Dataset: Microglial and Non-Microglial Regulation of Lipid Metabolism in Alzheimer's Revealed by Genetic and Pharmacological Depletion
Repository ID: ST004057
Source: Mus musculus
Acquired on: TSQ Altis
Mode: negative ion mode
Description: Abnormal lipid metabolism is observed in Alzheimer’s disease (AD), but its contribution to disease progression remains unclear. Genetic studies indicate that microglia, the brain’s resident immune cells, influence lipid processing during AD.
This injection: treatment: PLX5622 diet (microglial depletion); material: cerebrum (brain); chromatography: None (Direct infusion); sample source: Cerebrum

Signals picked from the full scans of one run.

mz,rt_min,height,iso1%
910.7,0.63,4.7e4,80
940.6,0.63,3.6e4,-
651.4,0.63,3.5e4,-
895.0,0.63,3.5e4,-
957.1,0.63,3.2e4,71
987.6,0.63,3.1e4,-
653.5,0.63,3.1e4,-
989.4,0.63,2.7e4,-
937.6,0.64,3.9e4,-
982.7,0.64,3.8e4,-
980.3,0.64,2.8e4,-
620.2,0.66,6.0e4,-
704.4,0.66,4.9e4,-
923.4,0.66,4.2e4,-
828.4,0.66,4.1e4,-
960.3,0.66,3.4e4,-
934.5,0.66,3.1e4,-
916.4,0.66,2.6e4,-
612.7,0.66,2.4e4,-
671.8,0.66,2.1e4,-
659.4,0.67,6.1e4,-
897.4,0.67,4.1e4,-
635.6,0.67,2.4e4,-
648.4,0.68,5.6e4,-
901.4,0.68,3.7e4,-
927.4,0.68,3.4e4,-
930.5,0.68,3.3e4,-
970.7,0.68,2.9e4,-
662.2,0.70,2.5e4,-
919.7,0.71,4.6e4,-
625.4,0.71,3.7e4,-
935.8,0.71,3.1e4,-
969.4,0.71,2.9e4,-
933.6,0.71,2.2e4,-
998.0,0.71,2.0e4,-
697.5,0.72,5.1e4,-
876.9,0.72,4.6e4,-
994.5,0.72,4.1e4,-
640.5,0.72,3.7e4,-
941.0,0.72,3.5e4,-
662.6,0.72,2.9e4,-
663.7,0.72,2.9e4,-
855.1,0.72,2.8e4,-
771.9,0.74,5.3e4,-
950.7,0.74,4.3e4,92
992.4,0.74,3.7e4,-
946.6,0.74,3.4e4,-
997.6,0.74,2.9e4,-
650.0,0.74,2.7e4,-
945.6,0.74,2.4e4,-
954.9,0.74,2.2e4,-
732.5,0.75,6.3e4,-
607.4,0.75,4.1e4,-
917.5,0.75,4.0e4,-
621.6,0.75,3.7e4,-
985.1,0.75,3.2e4,-
984.2,0.75,2.8e4,-
973.0,0.75,1.6e4,-
859.6,0.76,5.7e4,-
980.1,0.76,2.4e4,-
949.1,0.76,2.4e4,-
719.8,0.78,4.1e4,-
915.4,0.78,3.5e4,-
919.1,0.78,3.5e4,-
970.5,0.78,3.2e4,-
677.8,0.78,2.5e4,-
926.7,0.79,3.5e4,-
946.1,0.79,3.1e4,-
683.9,0.79,1.6e4,-
932.5,0.80,4.8e4,77
957.6,0.80,3.6e4,-
965.3,0.80,3.3e4,86
978.4,0.80,3.0e4,-
962.1,0.82,4.2e4,93
896.7,0.82,3.5e4,-
691.1,0.82,3.2e4,-
986.0,0.83,3.9e4,-
988.0,0.83,3.3e4,-
604.1,0.83,2.6e4,-
902.7,0.84,4.4e4,-
874.3,0.84,3.4e4,-
977.1,0.84,3.2e4,-
921.1,0.84,3.0e4,-
990.9,0.84,2.9e4,-
941.9,0.84,2.5e4,-
653.0,0.84,1.8e4,-
738.0,0.86,9.5e4,-
815.8,0.86,5.2e4,-
919.6,0.86,3.0e4,-
952.1,0.86,2.9e4,-
682.2,0.86,2.2e4,-
868.7,0.87,5.2e4,-
989.4,0.87,3.2e4,-
646.0,0.87,2.4e4,-
618.5,0.90,4.0e4,-
895.6,0.90,3.4e4,-
976.3,0.90,3.1e4,-
930.5,0.90,3.0e4,-
680.6,0.91,2.9e4,-
636.7,0.92,2.4e4,-
657.4,0.95,3.5e4,-
